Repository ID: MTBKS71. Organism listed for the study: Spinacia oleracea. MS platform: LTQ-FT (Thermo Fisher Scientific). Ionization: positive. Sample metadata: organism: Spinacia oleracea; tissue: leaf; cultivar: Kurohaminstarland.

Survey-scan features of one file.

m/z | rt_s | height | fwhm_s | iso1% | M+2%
323.070 | 804 | 3.0e4 | 8 | - | -
416.119 | 804 | 2.0e4 | 11 | - | -
699.161 | 804 | 1.0e4 | 9 | - | -
552.857 | 804 | 9.7e3 | 15 | - | -
394.900 | 804 | 8.5e3 | 9 | - | -
691.069 | 806 | 1.5e4 | 13 | - | -
1105.685 | 806 | 8.0e3 | 9 | - | -
350.117 | 808 | 1.6e4 | 28 | - | -
445.182 | 808 | 1.3e4 | 8 | - | -
541.282 | 810 | 9.3e3 | 15 | - | -
236.184 | 812 | 1.2e4 | 43 | - | -
249.206 | 812 | 8.1e3 | 53 | - | -
448.192 | 812 | 7.9e3 | 13 | - | -
789.752 | 814 | 1.3e4 | 11 | - | -
733.965 | 814 | 1.2e4 | 15 | 70 | -
551.353 | 814 | 9.8e3 | 75 | - | -
425.258 | 814 | 8.9e3 | 9 | - | -
502.576 | 814 | 8.6e3 | 11 | - | -
460.699 | 815 | 9.6e3 | 18 | - | -
469.354 | 817 | 9.6e3 | 71 | - | -
394.876 | 817 | 9.6e3 | 26 | - | -
425.248 | 817 | 8.3e3 | 9 | - | -
672.110 | 817 | 8.3e3 | 17 | - | -
460.686 | 817 | 8.3e3 | 24 | - | -
448.394 | 817 | 8.1e3 | 15 | - | -
548.850 | 819 | 1.7e4 | 6 | - | -
691.023 | 819 | 1.4e4 | 15 | - | -
614.241 | 819 | 1.3e4 | 9 | - | -
464.224 | 819 | 9.1e3 | 11 | - | -
502.564 | 819 | 8.5e3 | 7 | - | -
552.842 | 821 | 1.3e4 | 21 | - | -
394.890 | 821 | 1.2e4 | 21 | - | -
425.265 | 821 | 1.0e4 | 21 | - | -
921.388 | 821 | 9.1e3 | 17 | - | -
614.268 | 823 | 1.7e4 | 9 | - | -
691.049 | 823 | 1.5e4 | 35 | - | -
789.763 | 823 | 1.3e4 | 11 | - | -
734.132 | 823 | 1.1e4 | 21 | - | -
329.117 | 823 | 9.0e3 | 7 | - | -
385.171 | 825 | 1.5e4 | 9 | - | -
240.146 | 825 | 1.4e4 | 11 | - | -
394.885 | 825 | 1.1e4 | 17 | - | -
425.260 | 825 | 1.1e4 | 13 | - | -
448.193 | 825 | 8.9e3 | 19 | - | -
350.117 | 827 | 1.7e4 | 17 | - | -
627.545 | 827 | 1.5e4 | 24 | - | -
552.821 | 827 | 1.4e4 | 9 | - | -
614.247 | 827 | 1.3e4 | 6 | - | -
789.733 | 827 | 1.1e4 | 22 | - | -
502.566 | 827 | 1.0e4 | 9 | - | -
487.869 | 827 | 9.3e3 | 19 | 45 | -
731.133 | 828 | 2.8e4 | 26 | - | -
548.977 | 828 | 2.3e4 | 28 | - | -
549.228 | 828 | 1.3e4 | 21 | - | -
559.489 | 828 | 1.0e4 | 23 | 63 | -
877.357 | 828 | 9.4e3 | 28 | - | -
447.993 | 830 | 1.7e4 | 30 | - | -
447.792 | 830 | 1.6e4 | 22 | - | -
559.739 | 830 | 9.9e3 | 28 | - | -
548.852 | 832 | 3.0e4 | 26 | - | -
731.968 | 832 | 2.1e4 | 30 | - | -
552.847 | 832 | 1.1e4 | 9 | - | -
877.559 | 834 | 1.4e4 | 24 | - | -
451.122 | 834 | 1.2e4 | 9 | - | -
732.135 | 834 | 1.0e4 | 26 | - | -
430.192 | 836 | 2.6e4 | 9 | 15 | -
447.199 | 836 | 1.6e4 | 7 | 18 | -
614.290 | 836 | 1.4e4 | 13 | - | -
548.601 | 836 | 1.2e4 | 22 | - | -
394.902 | 836 | 9.9e3 | 8 | - | -
541.282 | 836 | 9.9e3 | 41 | - | -
425.279 | 836 | 8.9e3 | 25 | - | -
627.402 | 838 | 2.7e4 | 26 | - | -
548.727 | 838 | 2.6e4 | 26 | 32 | -
626.829 | 838 | 2.5e4 | 24 | 25 | -
334.161 | 838 | 2.0e4 | 9 | - | -
549.102 | 838 | 1.8e4 | 24 | - | -
447.792 | 838 | 1.8e4 | 11 | - | -
448.194 | 838 | 1.6e4 | 15 | - | -
552.838 | 838 | 1.1e4 | 11 | - | -
877.758 | 838 | 1.0e4 | 24 | - | -
627.689 | 838 | 8.3e3 | 24 | - | -
460.702 | 838 | 7.9e3 | 28 | - | -
614.262 | 840 | 1.3e4 | 21 | - | -
394.886 | 840 | 8.8e3 | 53 | - | -
502.582 | 840 | 8.6e3 | 15 | - | -
921.380 | 840 | 8.1e3 | 19 | - | -
691.072 | 841 | 1.4e4 | 13 | - | -
478.138 | 841 | 1.1e4 | 9 | - | -
394.906 | 841 | 9.3e3 | 13 | - | -
691.089 | 843 | 1.2e4 | 13 | - | -
236.184 | 843 | 1.1e4 | 13 | - | -
552.875 | 843 | 1.0e4 | 10 | - | -
1268.792 | 847 | 8.7e3 | 8 | 67 | -
691.060 | 855 | 1.3e4 | 30 | - | -
614.276 | 855 | 1.2e4 | 8 | - | -
552.850 | 855 | 1.1e4 | 21 | - | -
271.075 | 857 | 1.0e4 | 8 | - | -
236.184 | 859 | 1.2e4 | 32 | - | -
691.072 | 861 | 1.4e4 | 21 | - | -
614.286 | 861 | 1.4e4 | 19 | - | -
552.857 | 861 | 1.1e4 | 9 | - | -
789.791 | 861 | 1.1e4 | 17 | - | -
502.599 | 861 | 9.1e3 | 17 | - | -
394.902 | 861 | 8.3e3 | 11 | - | -
614.281 | 862 | 1.2e4 | 10 | - | -
691.039 | 866 | 1.4e4 | 23 | - | -
552.835 | 866 | 1.1e4 | 24 | - | -
691.026 | 870 | 9.9e3 | 15 | - | -
552.826 | 870 | 9.7e3 | 21 | - | -
733.797 | 874 | 1.0e4 | 28 | - | -
688.157 | 874 | 8.3e3 | 7 | - | -
374.109 | 877 | 3.1e4 | 7 | - | -
745.374 | 877 | 7.9e3 | 13 | - | -
551.227 | 879 | 1.4e4 | 8 | 82 | -
540.948 | 881 | 2.1e4 | 128 | - | -
614.282 | 883 | 1.0e4 | 15 | - | -
350.117 | 885 | 1.7e4 | 73 | - | -
671.270 | 887 | 1.5e4 | 6 | - | -
502.585 | 887 | 9.3e3 | 8 | - | -
912.653 | 887 | 8.6e3 | 11 | - | -
1139.656 | 889 | 1.5e4 | 380 | - | -
372.187 | 889 | 1.4e4 | 9 | - | -
236.184 | 889 | 1.3e4 | 11 | - | -
394.201 | 889 | 1.0e4 | 8 | - | -
614.297 | 891 | 1.1e4 | 13 | - | -
552.866 | 891 | 9.1e3 | 15 | - | -
385.171 | 893 | 2.4e4 | 9 | - | -
912.231 | 893 | 1.4e4 | 16 | - | -
423.127 | 893 | 9.6e3 | 9 | - | -
709.848 | 894 | 2.5e4 | 9 | - | -
691.055 | 894 | 2.2e4 | 29 | - | -
552.848 | 894 | 1.8e4 | 34 | - | -
912.374 | 894 | 1.8e4 | 15 | - | -
912.661 | 894 | 1.7e4 | 11 | - | -
798.453 | 894 | 1.6e4 | 14 | 56 | -
709.735 | 894 | 1.5e4 | 16 | - | -
912.515 | 894 | 1.5e4 | 16 | - | -
460.709 | 894 | 1.3e4 | 26 | - | -
1298.804 | 894 | 1.2e4 | 7 | - | -
1105.667 | 894 | 1.0e4 | 22 | - | -
239.139 | 894 | 9.7e3 | 7 | - | -
368.567 | 894 | 9.7e3 | 30 | - | -
308.001 | 894 | 8.1e3 | 30 | - | -
441.181 | 896 | 2.2e4 | 7 | - | -
798.328 | 896 | 1.4e4 | 18 | - | -
798.579 | 896 | 1.4e4 | 13 | - | -
614.287 | 896 | 1.3e4 | 22 | - | -
912.085 | 896 | 1.2e4 | 14 | - | -
789.794 | 896 | 1.2e4 | 13 | - | -
552.859 | 896 | 1.0e4 | 22 | - | -
912.802 | 896 | 9.0e3 | 9 | - | -
921.424 | 896 | 8.8e3 | 14 | - | -
394.900 | 896 | 8.2e3 | 11 | - | -
394.904 | 896 | 8.2e3 | 28 | - | -
798.201 | 898 | 1.6e4 | 9 | 71 | -
709.624 | 898 | 1.3e4 | 11 | 103 | -
812.420 | 898 | 9.5e3 | 67 | - | -
692.528 | 900 | 2.5e4 | 5 | - | -
692.278 | 900 | 1.5e4 | 7 | 119 | -
425.275 | 900 | 9.0e3 | 27 | - | -
566.155 | 901 | 1.3e4 | 14 | 32 | -
664.203 | 905 | 1.2e4 | 6 | - | -
614.273 | 907 | 2.0e4 | 29 | - | -
253.448 | 907 | 1.4e4 | 12 | - | -
698.337 | 907 | 8.9e3 | 19 | - | -
717.304 | 909 | 2.1e4 | 5 | - | -
502.590 | 909 | 1.4e4 | 25 | - | -
425.270 | 909 | 1.3e4 | 20 | - | -
368.570 | 909 | 9.7e3 | 22 | - | -
691.039 | 910 | 2.3e4 | 21 | - | -
614.259 | 910 | 2.2e4 | 19 | - | -
552.835 | 910 | 1.9e4 | 19 | - | -
422.160 | 912 | 1.6e4 | 10 | - | -
789.754 | 912 | 1.6e4 | 18 | - | -
394.886 | 912 | 1.6e4 | 8 | - | -
921.374 | 912 | 1.4e4 | 17 | - | -
502.578 | 912 | 1.4e4 | 8 | - | -
425.259 | 912 | 1.4e4 | 7 | - | -
460.699 | 912 | 1.2e4 | 21 | 78 | -
691.024 | 914 | 2.4e4 | 10 | - | -
614.245 | 914 | 2.1e4 | 7 | - | -
552.822 | 914 | 2.0e4 | 5 | - | -
789.739 | 914 | 2.0e4 | 12 | - | -
502.568 | 914 | 1.4e4 | 5 | - | -
394.881 | 914 | 1.4e4 | 5 | - | -
1266.776 | 914 | 1.3e4 | 8 | 92 | -
460.686 | 914 | 1.3e4 | 8 | - | -
394.874 | 914 | 1.2e4 | 5 | - | -
502.564 | 914 | 1.2e4 | 11 | - | -
414.285 | 914 | 1.2e4 | 7 | - | -
921.350 | 914 | 1.2e4 | 5 | - | -
425.248 | 914 | 1.2e4 | 5 | - | -
368.558 | 914 | 1.1e4 | 19 | - | -
425.252 | 914 | 1.0e4 | 7 | - | -
368.550 | 914 | 1.0e4 | 7 | - | -
394.877 | 914 | 9.9e3 | 9 | - | -
368.561 | 914 | 8.7e3 | 14 | - | -
460.691 | 914 | 8.0e3 | 8 | - | -
614.229 | 915 | 1.5e4 | 9 | - | -
691.004 | 915 | 1.4e4 | 7 | - | -
752.223 | 915 | 1.2e4 | 10 | - | -
812.420 | 915 | 1.1e4 | 81 | - | -
425.240 | 915 | 9.8e3 | 7 | - | -
394.865 | 915 | 9.3e3 | 11 | - | -
789.727 | 915 | 8.7e3 | 12 | - | -
460.677 | 915 | 8.5e3 | 7 | - | -
1105.599 | 915 | 8.4e3 | 7 | - | -
664.203 | 917 | 1.5e4 | 5 | - | -
425.262 | 917 | 1.2e4 | 39 | - | -
359.737 | 917 | 7.9e3 | 128 | - | -
1140.659 | 919 | 1.2e4 | 353 | - | -
717.621 | 921 | 2.9e4 | 7 | 115 | -
460.694 | 921 | 8.8e3 | 9 | - | -
433.128 | 923 | 9.3e3 | 29 | - | -
614.250 | 924 | 1.1e4 | 11 | - | -
552.827 | 924 | 9.8e3 | 7 | - | -
394.881 | 924 | 8.1e3 | 9 | - | -
384.115 | 926 | 3.0e4 | 7 | - | -
691.047 | 930 | 1.4e4 | 9 | - | -
637.646 | 932 | 2.9e4 | 7 | - | -
313.138 | 935 | 1.4e4 | 11 | 57 | -
303.794 | 935 | 1.1e4 | 7 | - | -
350.117 | 937 | 2.0e4 | 83 | 13 | -
614.287 | 937 | 1.3e4 | 15 | - | -
691.074 | 937 | 1.2e4 | 8 | - | -
789.794 | 937 | 1.0e4 | 11 | - | -
552.862 | 937 | 9.3e3 | 13 | - | -
267.098 | 937 | 8.5e3 | 13 | - | -
394.895 | 939 | 9.2e3 | 39 | - | -
921.403 | 939 | 8.8e3 | 13 | - | -
425.270 | 939 | 8.6e3 | 33 | - | -
1105.678 | 939 | 8.1e3 | 15 | - | -
460.713 | 939 | 8.0e3 | 24 | - | -
448.229 | 941 | 1.8e4 | 8 | - | -
303.794 | 943 | 1.1e4 | 7 | - | -
502.596 | 943 | 8.7e3 | 26 | - | -
394.899 | 943 | 8.4e3 | 32 | - | -
313.138 | 945 | 1.7e4 | 7 | - | -
264.118 | 945 | 1.2e4 | 7 | - | -
746.236 | 949 | 2.2e4 | 9 | 26 | -
729.209 | 950 | 2.9e4 | 9 | 29 | -
711.199 | 950 | 1.9e4 | 9 | - | -
612.230 | 950 | 1.2e4 | 11 | - | -
316.085 | 952 | 8.1e3 | 8 | - | -
394.885 | 954 | 9.1e3 | 41 | - | -
236.184 | 956 | 1.5e4 | 19 | - | -
408.690 | 958 | 2.6e4 | 7 | - | -
614.273 | 958 | 1.4e4 | 19 | - | -
691.056 | 958 | 1.4e4 | 39 | - | -
552.849 | 958 | 1.2e4 | 32 | - | -
789.776 | 958 | 1.1e4 | 33 | - | -
1105.666 | 958 | 8.1e3 | 13 | - | -
282.139 | 960 | 1.4e4 | 6 | - | -
789.762 | 960 | 1.1e4 | 28 | - | -
541.282 | 960 | 9.1e3 | 47 | - | -
394.891 | 960 | 8.4e3 | 47 | - | -
425.263 | 960 | 8.1e3 | 32 | - | -
1105.641 | 960 | 8.0e3 | 17 | - | -
614.249 | 963 | 1.1e4 | 15 | - | -
502.582 | 965 | 8.3e3 | 33 | - | -
460.701 | 965 | 8.0e3 | 30 | - | -
612.230 | 967 | 1.0e4 | 7 | - | -
434.725 | 969 | 1.9e4 | 7 | 48 | -
561.895 | 969 | 8.0e3 | 9 | - | -
691.053 | 971 | 1.3e4 | 7 | - | -
522.075 | 971 | 9.7e3 | 11 | - | -
614.283 | 973 | 1.4e4 | 9 | - | -
552.857 | 973 | 1.1e4 | 7 | - | -
789.779 | 973 | 1.0e4 | 11 | - | -
541.281 | 973 | 8.6e3 | 24 | - | -
236.184 | 977 | 1.5e4 | 21 | - | -
691.031 | 977 | 1.4e4 | 17 | - | -
552.829 | 977 | 1.3e4 | 13 | - | -
425.257 | 977 | 9.6e3 | 30 | - | -
502.573 | 977 | 9.0e3 | 20 | - | -
499.466 | 977 | 8.7e3 | 11 | - | -
460.694 | 977 | 7.9e3 | 30 | - | -
281.160 | 978 | 2.0e4 | 9 | - | -
614.291 | 978 | 1.4e4 | 7 | - | -
691.068 | 978 | 1.3e4 | 11 | - | -
789.795 | 978 | 1.1e4 | 11 | - | -
499.065 | 978 | 1.1e4 | 11 | - | -
921.415 | 978 | 8.2e3 | 9 | - | -
499.266 | 980 | 1.8e4 | 9 | - | -
541.484 | 980 | 1.2e4 | 13 | - | -
552.857 | 980 | 1.2e4 | 6 | - | -
502.598 | 980 | 9.3e3 | 20 | - | -
651.252 | 982 | 9.3e3 | 9 | - | -
541.486 | 984 | 1.4e4 | 7 | - | -
614.247 | 984 | 1.3e4 | 6 | - | -
541.686 | 984 | 1.1e4 | 13 | - | -
236.184 | 988 | 1.4e4 | 17 | - | -
614.258 | 988 | 1.1e4 | 6 | - | -
518.676 | 989 | 8.3e3 | 13 | 56 | -
518.877 | 991 | 1.0e4 | 9 | - | -
394.890 | 991 | 8.8e3 | 37 | - | -
394.165 | 993 | 9.1e3 | 7 | - | -
614.257 | 997 | 1.0e4 | 9 | - | -
309.998 | 997 | 8.3e3 | 9 | - | -
717.253 | 999 | 2.6e4 | 7 | 48 | -
236.184 | 1001 | 1.8e4 | 17 | - | -
614.280 | 1003 | 1.3e4 | 44 | - | -
552.852 | 1003 | 1.0e4 | 24 | - | -
541.282 | 1003 | 9.0e3 | 28 | - | -
691.077 | 1008 | 1.3e4 | 15 | - | -
325.150 | 1008 | 1.1e4 | 7 | - | -
342.176 | 1008 | 9.7e3 | 9 | - | -
394.906 | 1008 | 8.4e3 | 22 | - | -
552.861 | 1010 | 1.1e4 | 41 | - | -
336.817 | 1014 | 2.3e4 | 11 | 47 | -
594.242 | 1014 | 2.0e4 | 7 | - | -
614.243 | 1015 | 1.0e4 | 13 | - | -
346.161 | 1017 | 2.3e4 | 9 | 61 | -
614.270 | 1017 | 1.5e4 | 17 | - | -
966.224 | 1017 | 9.9e3 | 7 | - | -
312.156 | 1017 | 9.8e3 | 9 | - | -
699.744 | 1019 | 3.1e4 | 7 | 62 | -
805.187 | 1019 | 2.9e4 | 9 | 120 | -
699.493 | 1019 | 2.0e4 | 7 | 86 | -
786.166 | 1019 | 1.8e4 | 11 | 24 | -
691.056 | 1019 | 1.5e4 | 11 | - | -
298.097 | 1019 | 1.3e4 | 7 | - | -
552.844 | 1019 | 1.2e4 | 17 | - | -
789.774 | 1019 | 1.1e4 | 52 | - | -
805.021 | 1019 | 1.1e4 | 11 | - | -
966.424 | 1019 | 9.9e3 | 9 | - | -
691.021 | 1019 | 9.8e3 | 9 | - | -
921.400 | 1019 | 9.5e3 | 13 | - | -
1382.073 | 1019 | 9.4e3 | 11 | - | -
502.587 | 1019 | 9.3e3 | 11 | - | -
394.893 | 1019 | 9.2e3 | 15 | - | -
1105.670 | 1019 | 8.9e3 | 48 | - | -
460.707 | 1019 | 8.9e3 | 15 | - | -
394.900 | 1019 | 8.7e3 | 26 | - | -
425.269 | 1019 | 8.3e3 | 13 | - | -
255.090 | 1019 | 8.2e3 | 9 | - | -
541.282 | 1021 | 1.1e4 | 52 | - | -
255.091 | 1021 | 9.1e3 | 11 | - | -
309.998 | 1021 | 7.9e3 | 35 | - | -
386.202 | 1023 | 2.1e4 | 8 | - | -
802.689 | 1025 | 2.3e4 | 11 | 104 | -
789.759 | 1025 | 1.4e4 | 20 | - | -
802.521 | 1025 | 1.4e4 | 9 | 177 | -
369.176 | 1025 | 1.3e4 | 8 | - | -
743.036 | 1027 | 8.3e3 | 6 | - | -
223.133 | 1034 | 1.1e4 | 7 | - | -
1120.732 | 1034 | 8.4e3 | 83 | - | -
255.091 | 1036 | 9.5e3 | 13 | - | -
349.488 | 1036 | 8.8e3 | 9 | - | -
1124.685 | 1036 | 8.6e3 | 33 | - | -
614.251 | 1038 | 1.6e4 | 19 | - | -
547.288 | 1040 | 2.6e4 | 15 | 153 | -
339.129 | 1040 | 1.8e4 | 7 | - | -
356.156 | 1040 | 1.2e4 | 9 | - | -
656.945 | 1041 | 2.6e4 | 14 | - | -
657.145 | 1041 | 2.3e4 | 8 | - | -
656.544 | 1041 | 1.9e4 | 12 | 39 | -
691.029 | 1041 | 1.6e4 | 35 | - | -
502.575 | 1041 | 1.1e4 | 12 | - | -
812.419 | 1041 | 1.0e4 | 34 | - | -
269.806 | 1041 | 1.0e4 | 6 | - | -
359.739 | 1041 | 8.9e3 | 25 | - | -
345.527 | 1041 | 8.7e3 | 22 | - | -
425.247 | 1041 | 8.4e3 | 8 | - | -
237.123 | 1041 | 8.2e3 | 5 | - | -
691.042 | 1043 | 2.8e4 | 10 | - | -
614.262 | 1043 | 2.5e4 | 8 | - | -
411.672 | 1043 | 2.3e4 | 6 | - | -
789.759 | 1043 | 2.3e4 | 8 | - | -
552.838 | 1043 | 2.2e4 | 8 | - | -
153.903 | 1043 | 1.9e4 | 6 | - | -
425.263 | 1043 | 1.7e4 | 8 | - | -
308.471 | 1043 | 1.7e4 | 6 | - | -
394.888 | 1043 | 1.7e4 | 22 | - | -
657.345 | 1043 | 1.7e4 | 8 | - | -
1105.645 | 1043 | 1.6e4 | 8 | - | -
299.128 | 1043 | 1.5e4 | 6 | 41 | -
502.582 | 1043 | 1.5e4 | 27 | - | -
394.882 | 1043 | 1.5e4 | 12 | - | -
460.702 | 1043 | 1.4e4 | 8 | - | -
552.827 | 1043 | 1.4e4 | 26 | - | -
425.258 | 1043 | 1.2e4 | 10 | - | -
149.231 | 1043 | 1.1e4 | 6 | - | -
368.562 | 1043 | 1.1e4 | 10 | - | -
368.565 | 1043 | 9.2e3 | 60 | - | -
368.557 | 1043 | 8.6e3 | 10 | - | -
614.241 | 1043 | 8.3e3 | 20 | - | -
1097.706 | 1043 | 8.2e3 | 6 | - | -
345.524 | 1043 | 8.0e3 | 6 | - | -
350.117 | 1045 | 2.1e4 | 66 | - | -
308.137 | 1045 | 1.2e4 | 5 | - | -
460.695 | 1045 | 1.1e4 | 14 | - | -
359.732 | 1045 | 9.4e3 | 12 | - | -
269.800 | 1045 | 9.0e3 | 29 | - | -
691.019 | 1046 | 1.8e4 | 17 | - | -
552.820 | 1046 | 1.3e4 | 12 | - | -
502.568 | 1046 | 1.0e4 | 47 | - | -
460.688 | 1046 | 9.8e3 | 47 | - | -
921.359 | 1046 | 9.4e3 | 26 | - | -
